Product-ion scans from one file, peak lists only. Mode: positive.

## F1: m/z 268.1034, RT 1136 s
135.947 [1.00]

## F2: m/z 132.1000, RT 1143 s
85.923 [1.00]

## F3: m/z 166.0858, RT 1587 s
120.018 [1.00]
149.010 [0.10]

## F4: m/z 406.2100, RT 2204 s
227.145 [1.00]
209.123 [0.42]
388.897 [0.21]
259.152 [0.09]
388.231 [0.06]
224.828 [0.05]
316.212 [0.04]
325.119 [0.04]
191.150 [0.03]
294.249 [0.03]
277.086 [0.02]

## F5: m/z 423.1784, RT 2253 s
260.253 [1.00]
293.204 [0.37]
404.390 [0.20]
242.210 [0.19]
405.249 [0.16]
261.236 [0.16]
386.358 [0.07]
243.273 [0.03]
326.371 [0.03]
387.273 [0.02]
368.217 [0.02]
284.164 [0.02]

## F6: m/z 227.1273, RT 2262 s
209.062 [1.00]
191.036 [0.36]
84.975 [0.04]
167.132 [0.04]

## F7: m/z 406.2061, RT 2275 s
227.048 [1.00]
388.779 [0.29]
209.138 [0.02]
191.186 [0.02]

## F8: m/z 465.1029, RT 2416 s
303.148 [1.00]
447.156 [0.18]
345.149 [0.04]
429.099 [0.04]
411.245 [0.04]
327.078 [0.03]

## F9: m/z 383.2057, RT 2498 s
365.135 [1.00]
347.222 [0.23]
329.212 [0.04]
311.271 [0.02]

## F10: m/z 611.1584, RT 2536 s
287.061 [1.00]
288.102 [0.89]
289.145 [0.82]
451.146 [0.25]
450.162 [0.20]
303.194 [0.12]
305.165 [0.09]
304.260 [0.07]
449.156 [0.06]
433.203 [0.06]
466.546 [0.05]
493.381 [0.05]
459.251 [0.04]
467.286 [0.04]
331.271 [0.03]
560.321 [0.03]
313.235 [0.03]
432.284 [0.02]
561.541 [0.02]
595.214 [0.02]
551.376 [0.02]
329.096 [0.02]
602.676 [0.02]
532.014 [0.02]

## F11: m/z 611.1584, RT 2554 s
303.125 [1.00]
464.977 [0.40]
448.925 [0.06]
287.201 [0.04]

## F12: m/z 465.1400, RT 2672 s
303.100 [1.00]

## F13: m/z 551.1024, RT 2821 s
303.107 [1.00]

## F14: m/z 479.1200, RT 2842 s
317.108 [1.00]

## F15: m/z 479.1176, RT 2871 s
317.099 [1.00]

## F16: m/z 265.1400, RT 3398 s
247.129 [1.00]
218.940 [0.17]
208.964 [0.08]
248.234 [0.07]
229.063 [0.07]
187.123 [0.06]
149.190 [0.05]
223.015 [0.05]
217.953 [0.04]
152.906 [0.04]
137.084 [0.04]
108.971 [0.03]
211.165 [0.03]
204.980 [0.03]
244.748 [0.03]
160.134 [0.03]
165.095 [0.03]
235.272 [0.02]
236.768 [0.02]

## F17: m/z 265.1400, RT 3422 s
247.135 [1.00]
218.989 [0.24]
244.271 [0.20]
237.045 [0.08]
229.214 [0.08]
248.248 [0.07]
209.028 [0.05]
223.913 [0.05]
255.906 [0.04]
160.944 [0.04]
205.162 [0.04]
189.061 [0.03]
235.210 [0.03]
221.232 [0.03]
171.178 [0.03]
179.091 [0.03]
139.025 [0.03]
148.048 [0.02]
162.829 [0.02]
223.232 [0.02]

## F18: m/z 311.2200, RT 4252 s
293.203 [1.00]
275.283 [0.12]
253.093 [0.06]
283.026 [0.06]
265.307 [0.05]
292.208 [0.05]
223.212 [0.03]
209.130 [0.03]
139.176 [0.03]
237.216 [0.02]
140.904 [0.02]
213.040 [0.02]
251.079 [0.02]
155.163 [0.02]

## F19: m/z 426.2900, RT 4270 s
408.284 [1.00]
385.090 [0.18]
368.071 [0.15]
409.173 [0.15]
367.185 [0.14]
199.116 [0.12]
265.171 [0.11]
363.113 [0.11]
330.332 [0.11]
380.144 [0.10]
390.966 [0.09]
347.160 [0.09]
286.083 [0.08]
343.408 [0.07]
126.101 [0.06]
394.416 [0.06]
317.116 [0.05]
377.441 [0.05]
365.707 [0.05]
345.303 [0.04]
307.250 [0.03]
299.218 [0.03]
305.076 [0.02]

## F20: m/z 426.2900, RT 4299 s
408.269 [1.00]
367.336 [0.29]
385.981 [0.22]
385.126 [0.22]
366.409 [0.19]
328.342 [0.15]
324.390 [0.15]
411.212 [0.14]
409.652 [0.13]
380.392 [0.12]
352.363 [0.12]
284.353 [0.11]
410.412 [0.09]
311.194 [0.09]
395.216 [0.09]
173.139 [0.08]
338.980 [0.08]
417.422 [0.08]
358.034 [0.08]
365.271 [0.07]
319.130 [0.07]
184.870 [0.07]
132.930 [0.07]
398.051 [0.06]
158.063 [0.06]
357.339 [0.06]
305.217 [0.05]
281.229 [0.04]

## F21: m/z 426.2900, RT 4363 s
408.281 [1.00]
395.144 [0.31]
328.144 [0.15]
274.301 [0.14]
380.340 [0.13]
171.015 [0.12]
318.349 [0.09]
272.833 [0.09]
377.245 [0.09]
307.043 [0.09]
207.188 [0.08]
424.661 [0.06]
412.321 [0.06]
192.101 [0.06]
297.330 [0.05]
339.337 [0.05]
237.286 [0.05]
385.008 [0.05]
151.031 [0.04]
174.869 [0.04]
382.247 [0.03]
399.250 [0.03]
239.287 [0.03]
385.827 [0.02]
285.141 [0.02]
283.709 [0.02]
409.127 [0.02]

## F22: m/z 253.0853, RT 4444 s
236.045 [1.00]
151.033 [0.74]
151.993 [0.57]
206.067 [0.41]
239.060 [0.17]
218.178 [0.17]
237.961 [0.13]
225.987 [0.08]
208.222 [0.06]
225.128 [0.05]
162.048 [0.05]
218.859 [0.05]
179.158 [0.04]
93.030 [0.04]
251.190 [0.04]
212.996 [0.04]
197.039 [0.04]
198.110 [0.03]
183.027 [0.03]

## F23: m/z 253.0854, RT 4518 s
151.061 [1.00]
235.212 [0.59]
238.039 [0.27]
225.062 [0.25]
128.995 [0.13]
197.139 [0.10]
207.223 [0.09]
185.109 [0.06]
152.050 [0.05]
239.008 [0.04]
211.202 [0.04]
171.117 [0.04]
182.093 [0.04]
191.125 [0.04]
179.056 [0.04]
81.048 [0.03]
194.068 [0.03]
236.283 [0.03]
226.247 [0.03]
120.940 [0.02]
132.970 [0.02]
130.070 [0.02]
153.060 [0.02]
161.059 [0.02]
169.103 [0.02]
244.927 [0.02]

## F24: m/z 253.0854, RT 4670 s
253.086 [1.00]
151.006 [0.75]
235.198 [0.57]
196.942 [0.34]
225.198 [0.20]
128.860 [0.17]
217.262 [0.16]
238.077 [0.14]
161.104 [0.12]
232.119 [0.09]
207.240 [0.08]
152.131 [0.07]
183.002 [0.06]
148.914 [0.06]
152.986 [0.05]
155.136 [0.05]
171.137 [0.05]
195.146 [0.05]
175.090 [0.05]
153.960 [0.04]
135.026 [0.03]
211.138 [0.03]
210.067 [0.03]
169.211 [0.03]
94.946 [0.03]
226.102 [0.03]
136.870 [0.03]
102.865 [0.03]

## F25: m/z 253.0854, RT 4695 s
235.193 [1.00]
150.966 [0.97]
225.195 [0.31]
217.199 [0.31]
238.095 [0.22]
197.082 [0.17]
135.081 [0.16]
133.007 [0.10]
164.983 [0.09]
211.127 [0.09]
171.110 [0.08]
195.087 [0.08]
183.106 [0.07]
226.034 [0.07]
146.936 [0.07]
209.144 [0.06]
129.061 [0.05]
206.842 [0.05]
108.944 [0.05]
103.041 [0.05]
168.936 [0.05]
232.082 [0.04]
193.183 [0.03]
139.078 [0.03]
175.095 [0.03]
198.237 [0.03]
152.101 [0.03]
155.166 [0.03]

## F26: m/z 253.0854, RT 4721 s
253.083 [1.00]
150.979 [0.90]
235.173 [0.51]
217.261 [0.35]
197.120 [0.24]
238.222 [0.23]
207.144 [0.18]
225.006 [0.17]
129.014 [0.17]
179.192 [0.11]
211.101 [0.11]
195.213 [0.09]
199.190 [0.09]
165.143 [0.08]
193.227 [0.08]
189.037 [0.08]
239.009 [0.06]
94.902 [0.06]
161.121 [0.06]
149.061 [0.06]
166.934 [0.06]
102.848 [0.05]
184.955 [0.05]
145.119 [0.05]
225.957 [0.05]
151.927 [0.05]
137.006 [0.05]
106.946 [0.04]

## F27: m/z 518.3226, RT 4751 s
500.410 [1.00]
184.001 [0.79]

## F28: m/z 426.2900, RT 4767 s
408.279 [1.00]
407.670 [0.44]
409.363 [0.17]
168.946 [0.15]
366.175 [0.11]
351.427 [0.07]
311.042 [0.07]
170.896 [0.06]
395.309 [0.05]
390.698 [0.05]
191.078 [0.05]
401.260 [0.04]
373.109 [0.04]
379.079 [0.04]
322.238 [0.04]
372.046 [0.04]
320.061 [0.03]
355.194 [0.03]
385.283 [0.03]
263.100 [0.03]
311.741 [0.03]
404.095 [0.02]

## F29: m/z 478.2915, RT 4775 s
337.306 [1.00]
460.260 [0.06]

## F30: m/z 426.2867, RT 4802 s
408.270 [1.00]
390.273 [0.47]
281.326 [0.18]
381.351 [0.16]
409.080 [0.14]
391.152 [0.13]
339.307 [0.13]
407.115 [0.11]
314.939 [0.10]
331.952 [0.10]
383.460 [0.09]
341.418 [0.09]
364.065 [0.07]
359.330 [0.07]
398.476 [0.06]
229.105 [0.06]
326.702 [0.06]
311.268 [0.06]
356.188 [0.06]
336.279 [0.05]
312.093 [0.05]
384.957 [0.05]
403.983 [0.05]
169.009 [0.05]
285.174 [0.04]
220.994 [0.04]
208.864 [0.04]
245.146 [0.04]

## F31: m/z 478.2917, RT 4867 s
460.225 [1.00]
337.309 [0.48]
417.186 [0.06]
263.200 [0.03]

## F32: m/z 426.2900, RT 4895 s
408.272 [1.00]
409.306 [0.21]
309.238 [0.17]
198.192 [0.15]
337.191 [0.11]
327.860 [0.08]
322.267 [0.08]
292.238 [0.08]
395.302 [0.08]
280.692 [0.07]
291.101 [0.07]
357.222 [0.07]
305.734 [0.06]
162.901 [0.06]
340.878 [0.06]
278.237 [0.04]
339.345 [0.04]
125.967 [0.03]
196.901 [0.03]
275.302 [0.02]
325.824 [0.02]
251.098 [0.02]
331.291 [0.02]
396.314 [0.02]
362.405 [0.02]
391.413 [0.02]

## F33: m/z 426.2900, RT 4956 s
408.279 [1.00]
390.210 [0.21]
328.315 [0.12]
411.154 [0.10]
203.106 [0.08]
336.092 [0.08]
397.823 [0.08]
302.264 [0.08]
364.385 [0.07]
391.290 [0.07]
410.191 [0.06]
327.370 [0.06]
270.159 [0.05]
309.902 [0.05]
400.271 [0.05]
380.447 [0.05]
195.946 [0.04]
368.361 [0.04]
124.945 [0.04]
367.296 [0.04]
387.189 [0.04]
153.153 [0.03]
322.220 [0.03]
357.343 [0.02]
348.933 [0.02]
295.061 [0.02]

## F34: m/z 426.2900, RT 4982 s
408.266 [1.00]
356.947 [0.13]
354.318 [0.13]
409.187 [0.12]
390.420 [0.10]
304.201 [0.08]
385.083 [0.05]
382.139 [0.04]
343.049 [0.04]
358.406 [0.03]
222.263 [0.03]
335.841 [0.03]
284.028 [0.03]
380.190 [0.03]
243.806 [0.03]
411.164 [0.02]
363.230 [0.02]
299.149 [0.02]
215.215 [0.02]
134.963 [0.02]
215.913 [0.02]
348.315 [0.02]

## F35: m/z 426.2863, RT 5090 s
408.278 [1.00]
409.117 [0.27]
227.903 [0.05]
380.072 [0.05]
339.105 [0.04]
263.985 [0.04]
411.049 [0.04]
354.018 [0.04]
197.183 [0.04]
346.259 [0.04]
404.411 [0.03]
390.667 [0.03]
314.076 [0.03]
265.229 [0.03]
305.046 [0.03]
407.662 [0.03]
252.070 [0.03]
395.286 [0.03]
355.837 [0.02]

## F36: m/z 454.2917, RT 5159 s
436.277 [1.00]
313.304 [0.39]
393.170 [0.05]

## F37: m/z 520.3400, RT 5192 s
502.410 [1.00]
183.989 [0.89]

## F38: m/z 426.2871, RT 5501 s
408.283 [1.00]
390.309 [0.26]
377.352 [0.25]
281.187 [0.21]
380.114 [0.18]
409.377 [0.17]
341.092 [0.16]
223.171 [0.16]
181.050 [0.15]
391.257 [0.11]
346.247 [0.10]
314.220 [0.10]
279.283 [0.10]
356.906 [0.09]
355.368 [0.09]
381.129 [0.09]
410.148 [0.08]
339.221 [0.07]
394.295 [0.07]
294.912 [0.07]
171.121 [0.06]
366.670 [0.06]
187.008 [0.06]
245.004 [0.06]
173.061 [0.05]
293.189 [0.05]
414.156 [0.05]
240.037 [0.05]

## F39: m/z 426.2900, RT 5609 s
408.283 [1.00]
390.736 [0.21]
281.127 [0.18]
410.944 [0.14]
343.043 [0.10]
161.164 [0.10]
384.302 [0.09]
395.135 [0.08]
312.317 [0.07]
409.324 [0.07]
377.000 [0.07]
359.004 [0.07]
332.366 [0.06]
349.196 [0.04]
341.074 [0.03]
207.029 [0.03]
370.117 [0.03]
276.828 [0.03]
357.399 [0.03]
221.160 [0.03]
190.893 [0.02]
207.994 [0.02]
271.946 [0.02]
244.855 [0.02]

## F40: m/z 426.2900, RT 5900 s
408.271 [1.00]
339.373 [0.21]
356.397 [0.20]
262.904 [0.18]
409.287 [0.15]
407.474 [0.13]
267.902 [0.12]
395.261 [0.11]
371.803 [0.10]
357.318 [0.09]
128.863 [0.09]
199.133 [0.08]
391.015 [0.07]
364.242 [0.06]
293.984 [0.06]
138.885 [0.05]
422.448 [0.05]
270.184 [0.05]
329.132 [0.04]
173.062 [0.04]
348.128 [0.04]
383.693 [0.03]
341.411 [0.03]
187.112 [0.03]
354.934 [0.03]
359.234 [0.03]
350.253 [0.02]
382.229 [0.02]

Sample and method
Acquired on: LTQ-FT
